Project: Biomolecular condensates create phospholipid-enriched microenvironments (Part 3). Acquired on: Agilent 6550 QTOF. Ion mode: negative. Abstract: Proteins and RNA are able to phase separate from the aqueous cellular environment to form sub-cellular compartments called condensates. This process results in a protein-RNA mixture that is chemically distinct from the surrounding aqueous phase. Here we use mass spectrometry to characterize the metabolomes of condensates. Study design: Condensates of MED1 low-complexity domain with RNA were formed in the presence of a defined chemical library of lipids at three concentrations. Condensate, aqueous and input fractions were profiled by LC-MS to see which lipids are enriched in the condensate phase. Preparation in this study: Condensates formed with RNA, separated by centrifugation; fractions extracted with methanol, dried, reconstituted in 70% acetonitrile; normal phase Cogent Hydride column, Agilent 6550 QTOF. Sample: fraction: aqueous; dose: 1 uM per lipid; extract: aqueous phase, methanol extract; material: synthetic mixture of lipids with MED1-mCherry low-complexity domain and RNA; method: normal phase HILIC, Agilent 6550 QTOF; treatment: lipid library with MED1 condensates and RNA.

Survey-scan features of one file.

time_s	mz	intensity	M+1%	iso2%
513	324.020	9.5e3	-	-
513	73.029	8.8e3	-	-
513	204.992	7.7e3	-	-
513	407.013	7.4e3	-	-
513	41.998	6.8e3	-	-
513	306.908	6.8e3	-	-
513	306.007	6.0e3	-	-
513	415.013	5.5e3	-	-
514	207.139	3.2e4	-	-
514	173.081	2.5e4	-	-
514	129.056	2.0e4	-	-
514	330.026	1.3e4	-	-
514	302.998	1.3e4	-	-
514	274.897	9.7e3	-	-
514	103.004	9.5e3	-	-
514	79.957	8.3e3	-	-
514	399.012	7.7e3	-	-
514	178.963	6.7e3	-	-
514	114.934	6.7e3	-	-
514	194.089	6.5e3	-	-
514	178.934	6.1e3	-	-
514	188.017	6.0e3	-	-
514	314.018	5.8e3	-	-
514	192.911	5.7e3	-	-
515	157.123	3.5e4	-	-
515	118.993	2.5e4	-	-
515	129.092	2.0e4	-	-
515	336.859	1.6e4	-	-
515	205.160	1.4e4	-	-
515	455.005	1.3e4	-	-
515	284.941	1.3e4	-	-
515	196.904	1.2e4	-	-
515	352.033	1.1e4	-	-
515	185.117	1.0e4	-	-
515	177.935	8.6e3	-	-
515	403.009	8.3e3	-	-
515	287.012	8.1e3	-	-
515	131.071	7.2e3	-	-
515	170.014	7.1e3	-	-
515	117.056	6.5e3	-	-
515	137.999	5.8e3	-	-
515	458.005	5.6e3	-	-
515	314.927	5.2e3	-	-
516	231.062	3.7e4	-	-
516	331.037	2.3e4	-	-
516	218.945	7.6e3	-	-
516	128.997	7.5e3	-	-
516	254.008	6.6e3	-	-
516	88.004	6.5e3	-	-
516	281.068	6.5e3	-	-
516	463.016	5.5e3	-	-
517	226.996	1.6e4	-	-
517	250.146	1.3e4	-	-
517	189.050	1.1e4	-	-
517	195.139	1.1e4	-	-
517	238.984	9.8e3	-	-
517	304.022	9.0e3	-	-
517	237.147	6.8e3	-	-
517	206.157	6.4e3	-	-
517	270.008	6.1e3	-	-
517	100.959	6.0e3	-	-
517	286.002	5.2e3	-	-
518	251.129	3.6e4	-	-
518	116.072	1.3e4	-	-
518	158.939	8.5e3	-	-
518	139.999	7.0e3	-	-
518	352.862	6.9e3	-	-
518	167.018	6.0e3	-	-
518	513.020	5.9e3	-	-
519	334.863	1.4e4	-	-
519	121.030	1.2e4	-	-
519	349.009	1.0e4	-	-
519	301.025	9.2e3	-	-
519	226.005	7.5e3	-	-
519	287.008	7.4e3	-	-
519	517.011	6.7e3	-	-
519	397.012	6.4e3	-	-
519	412.841	6.3e3	-	-
519	338.015	6.2e3	-	-
519	215.092	6.1e3	-	-
519	445.008	5.4e3	-	-
520	351.030	9.6e3	-	-
520	279.195	7.3e3	-	-
520	275.088	6.7e3	-	-
520	366.018	5.4e3	-	-
521	276.046	2.5e4	-	-
521	227.165	1.1e4	-	-
521	355.010	8.9e3	-	-
521	441.008	8.7e3	-	-
521	508.046	8.0e3	-	-
521	373.052	7.5e3	-	-
521	458.015	6.1e3	-	-
521	208.022	6.0e3	-	-
521	515.016	5.1e3	-	-
523	243.087	1.9e4	-	-
523	401.996	1.5e4	-	-
523	382.018	1.3e4	-	-
523	218.990	9.7e3	-	-
523	238.982	9.4e3	-	-
523	135.019	7.7e3	-	-
523	305.005	7.6e3	-	-
524	302.997	1.2e4	-	-
524	219.101	1.1e4	-	-
524	358.020	1.1e4	-	-
524	130.531	8.2e3	-	-
524	404.008	8.2e3	-	-
525	525.143	3.7e4	20	-
525	341.044	1.5e4	-	-
525	515.999	1.0e4	-	-
525	196.982	9.8e3	-	-
525	244.057	8.7e3	-	-
525	395.244	7.8e3	-	-
525	270.005	6.4e3	-	-
525	384.014	6.2e3	-	-
526	256.236	3.6e4	-	-
526	284.048	2.5e4	-	-
526	309.000	1.4e4	-	-
526	282.034	1.1e4	-	-
526	364.032	9.4e3	-	-
526	269.003	7.6e3	-	-
527	253.001	2.2e4	-	-
527	231.004	7.9e3	-	-
527	531.004	7.4e3	-	-
527	224.059	7.0e3	-	-
528	174.088	2.0e4	-	-
528	525.027	6.3e3	-	-
529	159.066	3.4e4	-	-
529	94.981	2.9e4	-	-
529	680.449	1.3e4	-	-
529	418.028	1.0e4	-	-
529	460.019	8.6e3	-	-
529	281.068	7.7e3	-	-
529	383.015	6.6e3	-	-
529	381.010	6.3e3	-	-
530	211.134	2.3e4	-	-
530	253.144	1.9e4	-	-
530	226.995	1.5e4	-	-
530	160.063	1.4e4	-	-
530	228.205	1.3e4	-	-
530	359.004	1.0e4	-	-
530	402.002	8.6e3	-	-
530	140.987	8.2e3	-	-
530	243.060	7.7e3	-	-
530	113.926	7.6e3	-	-
530	113.989	7.3e3	-	-
530	452.876	6.4e3	-	-
531	227.165	1.1e4	-	-
531	418.075	1.1e4	-	-
531	204.016	1.1e4	-	-
531	393.267	9.4e3	-	-
531	443.016	6.3e3	-	-
532	88.040	3.4e4	-	-
532	171.102	2.4e4	-	-
532	293.946	2.2e4	-	-
532	305.999	1.8e4	-	-
532	365.236	1.5e4	-	-
532	201.077	9.5e3	-	-
532	138.020	9.4e3	-	-
532	236.004	8.3e3	-	-
532	197.155	8.2e3	-	-
532	320.017	8.1e3	-	-
532	195.066	7.9e3	-	-
532	153.023	7.1e3	-	-
532	243.022	6.9e3	-	-
532	210.932	6.3e3	-	-
532	227.092	6.2e3	-	-
532	299.012	6.0e3	-	-
532	191.999	5.9e3	-	-
532	509.016	5.8e3	-	-
532	381.251	5.6e3	-	-
533	301.031	2.0e4	-	-
533	269.139	1.9e4	-	-
533	161.045	1.5e4	-	-
533	303.001	1.2e4	-	-
533	321.001	1.2e4	-	-
533	278.184	1.1e4	-	-
533	324.024	1.0e4	-	-
533	61.018	1.0e4	-	-
533	330.020	7.8e3	-	-
533	199.016	7.7e3	-	-
533	273.072	7.4e3	-	-
533	208.021	7.4e3	-	-
533	137.999	7.2e3	-	-
533	402.008	7.0e3	-	-
533	129.020	6.9e3	-	-
533	169.956	6.7e3	-	-
533	437.014	6.2e3	-	-
533	154.015	6.1e3	-	-
533	280.013	6.1e3	-	-
533	499.017	6.1e3	-	-
533	519.018	6.0e3	-	-
533	188.018	5.7e3	-	-
534	294.943	1.7e4	-	-
534	204.064	1.0e4	-	-
534	207.003	8.1e3	-	-
534	287.002	7.9e3	-	-
534	236.998	7.9e3	-	-
534	181.087	7.0e3	-	-
534	272.013	6.8e3	-	-
534	226.006	5.9e3	-	-
534	407.150	5.9e3	-	-
535	306.962	1.8e4	-	-
535	236.140	1.8e4	-	-
535	367.012	1.8e4	36	110
535	182.989	1.7e4	-	-
535	173.047	1.7e4	-	-
535	234.999	1.6e4	-	-
535	616.059	1.3e4	-	-
535	261.034	1.1e4	-	-
535	235.923	1.1e4	-	-
535	238.983	1.0e4	-	-
535	156.029	9.8e3	-	-
535	269.213	8.6e3	-	-
535	194.089	8.3e3	-	-
535	367.213	8.1e3	-	-
535	343.019	8.1e3	-	-
535	337.028	7.3e3	-	-
535	709.089	7.1e3	-	-
535	447.021	6.6e3	-	-
536	227.131	1.2e4	-	-
536	131.007	1.1e4	-	-
536	430.835	9.8e3	-	-
536	337.204	9.5e3	-	-
536	434.862	9.3e3	-	-
536	170.011	8.9e3	-	-
536	212.983	8.8e3	-	-
536	273.013	6.7e3	-	-
536	339.011	6.7e3	-	-
536	332.020	6.1e3	-	-
536	366.020	5.7e3	-	-
537	175.995	2.1e4	-	-
537	359.000	1.7e4	-	-
537	548.944	1.5e4	-	-
537	550.942	1.0e4	-	-
537	270.252	1.0e4	-	-
537	139.999	7.8e3	-	-
537	385.004	7.7e3	-	-
537	552.943	7.5e3	-	-
537	378.014	7.3e3	-	-
537	303.027	7.1e3	-	-
537	114.934	7.0e3	-	-
537	241.004	7.0e3	-	-
537	242.111	6.8e3	-	-
537	101.003	6.2e3	-	-
537	325.013	6.0e3	-	-
537	415.020	5.8e3	-	-
538	374.983	2.0e4	-	-
538	266.931	1.8e4	-	-
538	709.002	1.6e4	50	97
538	707.006	1.6e4	-	-
538	153.056	1.5e4	-	-
538	376.988	1.4e4	-	-
538	281.103	1.3e4	-	-
538	210.006	1.2e4	-	-
538	655.420	9.5e3	-	-
538	282.030	9.1e3	-	-
538	728.991	7.8e3	-	-
538	399.015	7.7e3	-	-
538	713.004	7.5e3	-	-
538	191.017	7.4e3	-	-
538	372.867	7.4e3	-	-
538	208.024	6.6e3	-	-
538	215.128	6.2e3	-	-
538	237.147	6.0e3	-	-
538	495.017	5.8e3	-	-
539	358.001	2.2e4	-	-
539	176.997	1.9e4	-	-
539	708.085	1.4e4	-	-
539	118.051	9.5e3	-	-
539	207.005	9.3e3	-	-
539	405.015	8.8e3	-	-
539	431.009	7.2e3	-	-
539	41.997	6.6e3	-	-
539	283.014	6.4e3	-	-
539	268.014	6.1e3	-	-
539	365.012	5.8e3	-	-
539	617.048	5.6e3	-	-
540	234.158	3.6e4	-	-
540	403.015	1.9e4	-	-
540	242.148	1.4e4	-	-
540	141.067	1.1e4	-	-
540	187.998	9.2e3	-	-
540	225.146	9.1e3	-	-
540	323.071	9.0e3	-	-
540	371.868	8.9e3	-	-
540	473.019	7.6e3	-	-
540	209.010	7.2e3	-	-
540	196.027	6.3e3	-	-
541	702.010	1.4e4	-	-
541	183.003	1.2e4	-	-
541	166.017	1.1e4	-	-
541	206.015	7.6e3	-	-
541	457.015	6.5e3	-	-
541	647.062	6.2e3	-	-
541	437.015	5.9e3	-	-
541	308.008	5.7e3	-	-
541	383.013	5.6e3	-	-
542	253.915	3.6e4	-	-
542	645.074	1.0e4	-	-
542	296.922	9.4e3	-	-
542	212.986	8.2e3	-	-
542	722.998	7.7e3	-	-
542	218.946	6.7e3	-	-
542	483.026	5.7e3	-	-
543	185.057	2.6e4	-	-
543	703.006	2.1e4	58	75
543	451.014	6.7e3	-	-
543	307.006	6.6e3	-	-
543	397.011	5.3e3	-	-
544	173.499	3.5e4	-	-
544	370.003	1.2e4	-	-
544	191.005	1.1e4	-	-
544	205.026	7.5e3	-	-
544	177.936	6.6e3	-	-
544	188.017	6.6e3	-	-
544	366.017	5.6e3	-	-
545	305.010	9.5e3	-	-
545	447.015	7.5e3	-	-
545	448.026	6.4e3	-	-
545	404.022	6.3e3	-	-
545	450.023	6.1e3	-	-
545	220.003	5.7e3	-	-
546	699.007	3.0e4	48	77
546	173.958	2.7e4	-	-
546	330.892	1.6e4	-	-
546	333.031	1.4e4	-	-
546	610.071	1.3e4	-	-
546	464.982	1.2e4	-	-
546	323.524	1.1e4	-	-
546	444.975	9.6e3	-	-
546	1043.024	9.5e3	-	-
546	1067.003	8.8e3	-	-
546	192.911	8.5e3	-	-
546	301.019	7.6e3	-	-
546	726.096	7.2e3	-	-
546	314.017	5.8e3	-	-
547	370.984	2.7e4	-	-
547	716.997	2.3e4	-	-
547	1045.021	1.3e4	57	-
547	374.898	1.2e4	-	-
547	755.059	1.1e4	-	-
547	1103.071	1.1e4	-	-
547	1105.067	8.4e3	-	-
547	297.009	6.9e3	-	-
547	208.022	6.7e3	-	-
547	286.000	6.1e3	-	-
548	718.994	2.1e4	40	39
548	101.061	1.5e4	-	-
548	419.036	1.4e4	-	-
548	520.974	1.2e4	-	-
548	753.061	1.1e4	-	-
548	304.018	9.1e3	-	-
548	1101.072	8.3e3	-	-
548	196.885	6.7e3	-	-
548	757.052	5.9e3	-	-
549	369.060	3.4e4	-	-
549	186.975	3.2e4	-	-
549	195.906	2.2e4	-	-
549	265.146	1.7e4	-	-
549	339.197	1.3e4	-	-
549	302.008	1.3e4	-	-
549	424.994	1.0e4	-	-
549	667.122	8.4e3	-	-
549	378.016	6.9e3	-	-
549	379.012	5.7e3	-	-
550	248.080	2.8e4	-	-
550	718.001	1.1e4	-	-
550	304.076	9.3e3	-	-
550	528.956	8.4e3	-	-
550	208.024	7.7e3	-	-
550	265.108	7.7e3	-	-
550	289.005	7.6e3	-	-
550	139.014	7.4e3	-	-
550	429.016	6.9e3	-	-
550	894.960	6.7e3	-	-
550	517.033	6.6e3	-	-
550	283.011	6.5e3	-	-
550	226.006	6.2e3	-	-
550	258.014	6.1e3	-	-
550	443.011	6.1e3	-	-
550	325.018	5.8e3	-	-
551	247.057	3.2e4	-	-
551	154.948	2.7e4	-	-
551	342.018	2.4e4	-	-
551	275.165	1.8e4	-	-
551	157.088	1.4e4	-	-
551	890.962	1.3e4	47	94
551	295.158	1.3e4	-	-
551	352.047	1.1e4	-	-
551	413.020	1.0e4	-	-
551	388.024	8.0e3	-	-
551	285.995	7.7e3	-	-
551	607.130	7.3e3	-	-
552	454.000	1.9e4	-	-
552	272.923	1.9e4	-	-
552	493.078	1.8e4	-	-
552	304.115	1.5e4	-	-
552	358.054	1.1e4	-	-
552	258.922	1.1e4	-	-
552	231.175	1.0e4	-	-
